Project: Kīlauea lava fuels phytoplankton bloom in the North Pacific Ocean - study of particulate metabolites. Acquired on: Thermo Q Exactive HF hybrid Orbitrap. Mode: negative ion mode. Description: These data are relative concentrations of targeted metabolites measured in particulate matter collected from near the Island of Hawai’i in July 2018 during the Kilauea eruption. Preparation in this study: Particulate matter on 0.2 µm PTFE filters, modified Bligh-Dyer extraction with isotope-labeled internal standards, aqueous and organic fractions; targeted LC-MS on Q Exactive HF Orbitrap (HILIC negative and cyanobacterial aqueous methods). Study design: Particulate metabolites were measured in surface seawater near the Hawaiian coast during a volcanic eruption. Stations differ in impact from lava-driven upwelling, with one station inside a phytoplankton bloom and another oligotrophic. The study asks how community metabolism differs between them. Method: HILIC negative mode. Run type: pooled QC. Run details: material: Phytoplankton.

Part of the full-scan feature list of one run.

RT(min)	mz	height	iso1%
10.98	142.9144	1.0e5	-
10.98	299.9861	8.2e4	-
10.98	132.4917	7.2e4	-
10.98	358.9805	7.2e4	-
10.98	174.0766	6.3e4	-
10.99	243.0987	2.7e5	-
10.99	150.8598	2.1e5	-
10.99	132.8569	8.7e4	-
11.01	99.9248	1.5e5	-
11.02	324.7265	3.2e5	-
11.02	316.7381	2.4e5	-
11.02	190.8766	2.3e5	-
11.02	227.7048	1.0e5	-
11.02	312.9094	9.6e4	-
11.04	140.9180	3.3e5	-
11.04	162.8418	2.9e5	-
11.04	172.9104	1.7e5	-
11.04	169.9167	1.6e5	-
11.04	184.8936	1.5e5	-
11.04	257.9395	1.5e5	-
11.04	171.9139	1.4e5	-
11.04	162.8384	7.8e4	-
11.05	171.8309	3.2e5	-
11.05	136.8908	3.0e5	-
11.05	170.8326	2.7e5	-
11.05	197.8075	1.9e5	-
11.05	168.8356	1.6e5	-
11.05	60.8694	1.2e5	-
11.05	172.8298	1.1e5	-
11.05	135.8939	1.1e5	-
11.05	160.8414	1.0e5	-
11.05	138.8593	9.7e4	-
11.05	88.0393	8.3e4	-
11.05	228.9044	8.0e4	-
11.05	138.0187	4.2e4	-
11.07	155.0585	3.4e5	-
11.07	210.9382	1.2e5	-
11.07	91.0580	9.5e4	-
11.07	178.9448	9.4e4	-
11.07	180.9421	6.2e4	-
